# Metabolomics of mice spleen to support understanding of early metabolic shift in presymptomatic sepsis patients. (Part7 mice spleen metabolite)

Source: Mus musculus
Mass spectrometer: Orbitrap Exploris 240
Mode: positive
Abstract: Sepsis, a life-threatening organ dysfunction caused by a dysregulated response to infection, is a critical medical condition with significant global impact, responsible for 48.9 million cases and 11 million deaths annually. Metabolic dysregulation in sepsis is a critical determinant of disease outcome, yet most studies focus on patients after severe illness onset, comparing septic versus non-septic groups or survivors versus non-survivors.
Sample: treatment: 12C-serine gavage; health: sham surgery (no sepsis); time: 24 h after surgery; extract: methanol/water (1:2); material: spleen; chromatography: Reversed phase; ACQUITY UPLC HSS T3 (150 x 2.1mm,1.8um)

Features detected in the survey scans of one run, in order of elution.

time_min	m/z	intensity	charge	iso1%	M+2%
1.12	398.033	5.5e5	-	-	-
1.12	157.074	4.1e5	-	-	-
1.12	127.021	3.9e5	-	-	-
1.12	95.060	3.6e5	-	-	-
1.12	309.166	3.0e5	-	-	-
1.13	113.000	2.0e6	-	-	-
1.13	108.011	1.4e6	-	-	-
1.13	196.968	5.9e5	-	-	-
1.15	222.029	3.0e6	1	6	-
1.15	262.140	2.5e6	1	13	-
1.15	86.096	2.0e6	1	10	-
1.15	206.055	1.2e6	-	-	-
1.15	193.082	8.9e5	-	-	-
1.15	125.000	8.9e5	-	-	-
1.15	445.206	5.0e5	-	-	-
1.16	216.063	2.4e6	-	-	-
1.16	220.093	2.3e6	-	-	-
1.16	110.027	6.1e5	-	-	-
1.16	262.176	6.0e5	-	-	-
1.16	401.216	5.9e5	-	-	-
1.16	198.053	5.0e5	-	-	-
1.16	283.998	4.9e5	-	-	-
1.16	431.226	3.3e5	-	-	-
1.16	272.090	3.1e5	-	-	-
1.17	248.160	3.0e6	1	11	-
1.17	163.071	1.2e6	-	-	-
1.17	270.120	5.9e5	-	-	-
1.17	203.066	4.6e5	-	-	-
1.18	257.125	2.7e6	-	-	-
1.18	250.122	2.2e6	-	-	-
1.18	262.151	1.9e6	-	-	-
1.18	101.071	5.5e5	-	-	-
1.18	170.058	5.0e5	-	-	-
1.18	248.088	4.9e5	-	-	-
1.18	258.144	4.8e5	-	-	-
1.19	74.060	3.0e6	-	-	-
1.19	102.055	2.3e6	-	-	-
1.19	203.223	1.7e6	1	13	-
1.19	146.165	1.4e6	1	7	-
1.19	159.076	5.9e5	-	-	-
1.20	116.071	1.5e6	-	-	-
1.20	158.092	1.3e6	-	-	-
1.20	120.102	1.2e6	-	-	-
1.20	221.077	1.2e6	-	-	-
1.20	176.116	1.1e6	-	-	-
1.20	358.185	9.6e5	-	-	-
1.20	247.058	8.0e5	-	-	-
1.20	157.108	4.4e5	-	-	-
1.20	132.066	3.0e5	-	-	-
1.21	280.092	2.3e6	1	6	-
1.21	192.123	1.4e6	-	-	-
1.21	191.066	1.1e6	-	-	-
1.21	204.098	7.4e5	-	-	-
1.21	125.001	6.3e5	-	-	-
1.21	203.086	6.0e5	-	-	-
1.21	533.258	5.3e5	-	-	-
1.21	441.176	4.6e5	-	-	-
1.21	76.076	4.2e5	-	-	-
1.21	358.035	3.7e5	-	-	-
1.22	84.044	2.1e6	1	7	-
1.22	157.170	2.0e6	1	14	-
1.22	198.124	1.4e6	-	-	-
1.22	283.110	1.2e6	-	-	-
1.22	247.985	6.6e5	-	-	-
1.22	124.087	6.4e5	-	-	-
1.22	284.135	6.3e5	-	-	-
1.22	349.032	4.1e5	-	-	-
1.22	153.092	3.1e5	-	-	-
1.23	207.098	2.5e6	-	-	-
1.23	198.097	1.2e6	-	-	-
1.23	270.120	8.0e5	-	-	-
1.23	104.071	7.0e5	-	-	-
1.23	332.193	6.8e5	-	-	-
1.23	180.087	6.3e5	-	-	-
1.24	234.108	1.5e6	1	12	-
1.24	160.097	6.7e5	-	-	-
1.25	161.128	2.9e6	-	-	-
1.25	144.102	1.7e6	1	8	-
1.25	122.027	7.8e5	-	-	-
1.25	290.146	6.4e5	-	-	-
1.25	84.081	3.3e5	-	-	-
1.26	249.072	1.1e6	1	9	-
1.28	289.162	1.6e6	1	12	-
1.28	205.082	1.1e6	-	-	-
1.28	105.104	9.5e5	-	-	-
1.28	203.053	8.2e5	-	-	-
1.28	244.093	5.2e5	-	-	-
1.28	285.119	4.2e5	-	-	-
1.29	119.090	2.8e6	1	8	-
1.29	235.165	7.9e5	-	-	-
1.29	217.082	6.6e5	-	-	-
1.29	219.027	4.8e5	-	-	-
1.30	241.129	5.1e5	-	-	-
1.30	176.103	4.5e5	-	-	-
1.30	189.087	3.8e5	-	-	-
1.30	166.053	3.3e5	-	-	-
1.31	363.235	1.0e6	-	-	-
1.31	244.165	6.0e5	-	-	-
1.31	247.153	3.8e5	-	-	-
1.31	318.202	3.5e5	-	-	-
1.32	105.111	1.8e6	-	-	-
1.32	204.098	1.1e6	1	7	-
1.32	186.087	8.4e5	-	-	-
1.32	262.103	8.1e5	1	10	-
1.32	187.071	7.8e5	-	-	-
1.32	173.042	7.2e5	-	-	-
1.32	168.087	3.1e5	-	-	-
1.33	147.076	3.2e6	1	6	-
1.33	113.000	3.1e6	-	-	-
1.33	184.073	2.3e6	-	-	-
1.33	198.089	2.2e6	1	6	-
1.33	204.087	1.8e6	-	-	-
1.33	201.087	1.2e6	-	-	-
1.33	159.076	9.7e5	-	-	-
1.33	222.097	8.5e5	-	-	-
1.33	260.053	8.2e5	-	-	-
1.33	244.079	8.1e5	-	-	-
1.33	186.076	7.8e5	-	-	-
1.33	256.069	5.8e5	-	-	-
1.33	240.095	5.3e5	-	-	-
1.33	208.653	3.5e5	-	-	-
1.33	138.055	3.3e5	-	-	-
1.33	368.166	3.1e5	-	-	-
1.34	187.037	3.2e6	1	4	-
1.34	235.092	1.1e6	1	10	-
1.35	370.074	6.4e5	-	-	-
1.36	276.167	2.8e6	1	11	-
1.36	87.044	2.6e6	-	-	-
1.36	86.060	1.3e6	-	-	-
1.38	290.146	1.0e6	-	-	-
1.38	192.979	3.5e5	-	-	-
1.39	332.274	1.4e6	-	-	-
1.39	191.102	1.2e6	-	-	-
1.39	69.137	9.3e5	-	-	-
1.39	172.166	8.4e5	-	-	-
1.39	203.086	7.8e5	-	-	-
1.39	173.092	5.3e5	-	-	-
1.39	111.148	4.2e5	-	-	-
1.39	120.065	3.5e5	-	-	-
1.40	275.135	2.6e6	1	13	-
1.40	202.078	2.1e6	-	-	-
1.40	102.091	1.5e6	-	-	-
1.40	69.045	1.1e6	-	-	-
1.40	85.028	9.6e5	-	-	-
1.40	323.217	9.1e5	-	-	-
1.40	163.110	9.0e5	-	-	-
1.40	257.124	5.1e5	-	-	-
1.40	88.076	4.3e5	-	-	-
1.40	73.969	4.1e5	-	-	-
1.41	188.176	2.4e6	-	-	-
1.41	245.077	1.1e6	-	-	-
1.41	263.087	1.0e6	-	-	-
1.42	247.042	6.2e5	-	-	-
1.42	263.016	3.0e5	-	-	-
1.43	289.187	2.5e6	1	14	-
1.43	118.086	1.4e6	-	-	-
1.43	177.087	1.2e6	-	-	-
1.43	237.054	4.5e5	-	-	-
1.43	390.210	3.8e5	-	-	-
1.44	391.182	1.1e6	1	14	-
1.44	230.113	4.7e5	-	-	-
1.44	347.193	4.1e5	-	-	-
1.45	205.082	1.9e6	1	8	-
1.45	278.128	1.6e6	-	-	-
1.45	221.113	1.2e6	-	-	-
1.45	222.097	7.3e5	1	8	-
1.45	382.182	6.4e5	1	16	-
1.45	183.074	4.7e5	-	-	-
1.46	337.161	1.3e6	1	13	-
1.46	215.995	6.6e5	-	-	-
1.46	244.079	5.0e5	-	-	-
1.46	276.155	3.6e5	-	-	-
1.48	276.119	4.7e5	-	-	-
1.48	262.103	3.9e5	-	-	-
1.49	120.066	2.8e6	1	4	-
1.49	104.107	1.6e6	-	-	-
1.49	204.087	9.8e5	1	9	-
1.49	137.071	8.7e5	-	-	-
1.50	138.055	9.5e5	-	-	-
1.50	186.076	5.2e5	-	-	-
1.50	173.042	3.4e5	-	-	-
1.51	247.042	3.4e5	-	-	-
1.52	117.959	1.6e6	1	3	-
1.52	447.068	6.2e5	-	-	-
1.53	102.055	1.5e6	-	-	-
1.53	87.055	5.7e5	-	-	-
1.53	224.113	4.6e5	1	10	-
1.53	201.632	4.5e5	-	-	-
1.53	345.078	3.2e5	-	-	-
1.55	203.103	3.1e6	1	7	-
1.55	90.055	3.1e6	1	2	-
1.55	218.113	3.0e6	1	10	-
1.55	161.092	2.8e6	1	8	-
1.55	200.103	1.8e6	1	9	-
1.55	144.102	1.3e6	-	-	-
1.55	187.071	1.3e6	-	-	-
1.55	263.146	1.3e6	-	-	-
1.55	205.082	1.1e6	-	-	-
1.55	272.172	8.7e5	-	-	-
1.55	133.074	6.4e5	-	-	-
1.55	262.103	6.2e5	-	-	-
1.55	162.956	5.9e5	-	-	-
1.55	375.224	5.3e5	-	-	-
1.55	235.092	5.3e5	-	-	-
1.55	130.086	5.2e5	-	-	-
1.55	194.048	5.1e5	-	-	-
1.55	377.203	4.5e5	-	-	-
1.55	130.050	4.5e5	-	-	-
1.55	278.128	4.0e5	-	-	-
1.55	134.027	4.0e5	-	-	-
1.55	221.113	3.8e5	-	-	-
1.55	190.132	3.6e5	-	-	-
1.55	248.160	3.4e5	-	-	-
1.55	248.124	3.3e5	-	-	-
1.55	245.077	3.3e5	-	-	-
1.55	317.193	3.2e5	-	-	-
1.55	252.163	3.0e5	-	-	-
1.55	163.940	3.0e5	-	-	-
1.55	172.108	3.0e5	-	-	-
1.56	276.119	2.9e6	-	-	-
1.56	244.165	2.7e6	1	10	-
1.56	148.060	2.7e6	-	-	-
1.56	231.098	2.7e6	1	10	-
1.56	227.114	1.5e6	1	12	-
1.56	276.192	1.2e6	-	-	-
1.56	250.086	6.0e5	-	-	-
1.56	374.113	4.5e5	-	-	-
1.56	173.092	4.5e5	-	-	-
1.56	74.060	3.2e5	-	-	-
1.57	210.061	3.0e6	1	6	1
1.57	244.129	1.0e6	1	13	-
1.57	237.135	9.7e5	1	11	-
1.57	156.077	9.0e5	-	-	-
1.57	260.197	4.5e5	1	15	-
1.57	355.070	3.1e5	-	-	-
1.58	215.016	6.8e5	1	6	-
1.58	193.064	4.9e5	-	-	-
1.59	126.022	3.3e5	-	-	-
1.60	186.106	1.6e6	1	8	-
1.60	232.091	7.7e5	1	9	-
1.61	277.103	2.3e6	1	10	2
1.61	259.092	1.7e6	1	11	-
1.61	283.169	6.2e5	2	21	-
1.61	223.075	3.4e5	-	-	-
1.62	84.044	9.9e5	1	5	-
1.63	116.107	3.6e5	-	-	-
1.66	217.118	1.3e6	1	10	-
1.66	535.236	4.2e5	1	27	-
1.67	288.228	8.7e5	1	14	-
1.69	260.172	1.2e6	1	10	-
1.69	275.171	4.7e5	1	11	-
1.71	74.096	1.6e6	1	5	-
1.71	194.048	3.2e5	-	-	-
1.72	248.160	3.1e6	1	11	-
1.72	74.096	1.9e6	1	4	-
1.75	204.147	5.8e5	-	-	-
1.75	302.067	5.8e5	-	-	-
1.75	73.969	3.8e5	-	-	-
1.78	147.076	2.4e6	1	6	-
1.78	90.055	1.4e6	1	5	-
1.78	133.061	4.6e5	-	-	-
1.78	215.103	3.2e5	-	-	-
1.79	173.092	6.4e5	-	-	-
1.79	414.144	3.0e5	-	-	-
1.80	399.144	9.4e5	1	17	-
1.80	402.669	7.0e5	2	39	-
1.80	250.809	5.2e5	3	53	-
1.82	218.011	8.6e5	-	-	-
1.82	289.085	6.5e5	-	-	-
1.82	406.163	6.1e5	-	-	-
1.82	405.155	6.0e5	-	-	-
1.82	235.119	5.0e5	-	-	-
1.82	693.233	3.4e5	-	-	-
1.82	255.098	3.2e5	-	-	-
1.83	290.182	1.5e6	1	12	-
1.83	347.199	1.3e6	2	33	-
1.84	204.098	1.2e6	1	8	-
1.84	159.076	8.8e5	1	7	-
1.84	187.071	8.0e5	1	10	-
1.84	199.069	7.5e5	-	-	-
1.84	431.236	7.1e5	1	18	-
1.84	145.061	3.8e5	-	-	-
1.84	348.085	3.7e5	-	-	-
1.84	226.080	3.0e5	-	-	-
1.86	80.049	1.8e6	1	5	-
1.86	317.193	1.4e6	1	13	-
1.86	231.145	8.2e5	2	21	-
1.86	540.835	3.8e5	-	-	-
1.87	287.117	6.1e5	1	8	-
1.88	222.112	1.0e6	1	12	4
1.88	289.187	7.6e5	1	12	-
1.89	207.097	2.7e6	1	7	1
1.89	245.113	1.2e6	1	9	-
1.89	417.198	9.3e5	1	19	-
1.89	189.087	7.7e5	-	-	-
1.89	255.145	6.7e5	1	12	-
1.89	180.069	5.7e5	-	-	-
1.89	262.122	3.4e5	-	-	-
1.89	256.275	3.0e5	-	-	-
1.90	214.640	1.2e6	2	18	-
1.90	187.108	5.1e5	-	-	-
1.90	369.250	4.0e5	1	21	-
1.90	305.043	3.7e5	-	-	-
1.90	369.710	3.3e5	-	-	-
1.90	227.100	3.2e5	-	-	-
1.90	285.119	3.0e5	-	-	-
1.91	284.135	1.1e6	1	13	-
1.92	84.044	1.4e6	1	5	-
1.92	73.969	3.0e5	-	-	-
1.94	145.050	8.1e5	1	6	-
1.94	185.128	4.2e5	-	-	-
1.95	173.092	1.4e6	1	8	2
1.96	234.108	2.4e6	1	7	2
1.96	203.103	4.9e5	1	9	-
1.96	217.082	3.9e5	1	9	-
1.96	375.199	3.1e5	-	-	-
1.97	212.113	1.1e6	1	8	-
1.97	276.166	8.3e5	1	10	-
1.98	217.068	1.6e6	1	8	-
1.98	205.082	5.3e5	-	-	-
1.98	260.172	4.9e5	1	12	-
1.98	85.028	3.6e5	-	-	-
1.98	163.060	3.3e5	-	-	-
1.98	187.071	3.0e5	-	-	-
1.99	272.172	1.5e6	1	13	-
1.99	235.092	4.0e5	-	-	-
2.01	256.090	6.2e5	1	8	-
2.01	130.086	4.1e5	-	-	-
2.02	145.061	3.8e5	-	-	-
2.03	388.231	3.4e5	1	12	-
2.03	69.045	3.2e5	-	-	-
2.04	317.193	3.5e5	1	12	-
2.05	84.044	1.1e6	1	7	-
2.05	102.055	6.1e5	-	-	-
2.07	251.070	8.1e5	1	9	-
2.07	116.071	4.3e5	-	-	-
2.07	262.176	3.1e5	1	12	-
2.08	391.182	4.0e5	1	20	-
2.09	190.964	9.0e5	-	-	-
2.11	417.246	4.5e5	1	17	-
2.13	264.101	8.5e5	1	11	5
2.15	101.060	1.4e6	1	6	-
2.15	118.086	8.9e5	-	-	-
2.15	176.984	3.6e5	-	-	-
2.15	73.969	3.4e5	-	-	-
2.16	230.113	1.0e6	-	-	-
2.16	147.076	3.3e5	-	-	-
2.17	189.123	1.6e6	1	8	-
2.17	348.151	5.0e5	1	13	-
2.20	72.081	6.0e5	1	5	-
2.20	120.065	3.4e5	-	-	-
2.21	201.123	8.5e5	1	10	-
2.23	246.156	3.0e6	1	10	1
2.23	112.050	5.3e5	1	6	-
2.26	457.169	3.7e5	1	26	9
2.28	158.118	3.1e5	-	-	-
2.33	353.029	6.3e5	1	14	20
2.33	249.983	5.2e5	1	7	8
2.33	102.055	3.8e5	1	5	-
2.33	352.021	3.3e5	-	-	-
2.34	461.225	4.6e5	1	25	5
2.35	278.153	7.1e5	1	10	4
2.39	231.116	6.4e5	2	23	-
2.40	274.187	1.4e6	1	11	-
2.40	237.090	4.2e5	1	7	4
2.41	89.964	6.2e5	-	-	-
2.43	289.187	1.9e6	1	13	-
2.43	118.086	9.4e5	-	-	-
2.43	69.045	3.6e5	-	-	-
2.44	303.177	6.0e5	-	-	-
2.46	145.049	1.6e6	1	6	-
2.46	85.028	1.3e6	1	2	-
2.46	205.121	5.5e5	-	-	-
2.47	90.055	6.2e5	1	4	-
2.48	183.074	3.4e5	-	-	-
2.50	218.113	7.5e5	-	-	-
2.52	227.102	5.9e5	1	8	-
2.52	244.129	4.8e5	1	12	-
2.52	226.118	4.5e5	1	10	-
2.52	287.117	3.2e5	1	12	-
2.54	276.167	1.4e6	1	10	-
2.54	69.045	3.7e5	-	-	-
2.58	213.085	6.6e5	-	-	-
2.59	120.065	3.1e6	1	5	-
2.59	173.092	2.1e6	1	7	1
2.60	200.103	2.2e6	1	9	1
2.60	201.087	1.9e6	1	9	1
2.62	218.113	2.9e6	1	9	1
2.63	84.044	8.5e5	1	4	-
2.65	370.172	5.4e5	1	16	-
2.67	306.159	2.6e6	1	11	4
2.69	275.135	4.5e5	1	12	-
2.77	118.086	9.1e5	-	-	-
2.80	235.092	3.1e5	1	10	-
2.86	248.124	2.5e6	1	9	1
2.87	231.097	3.6e5	1	11	-
2.88	230.113	3.1e5	-	-	-
2.91	324.167	6.8e5	1	15	2
2.93	89.964	7.5e5	-	-	-
2.93	310.176	7.0e5	1	16	-
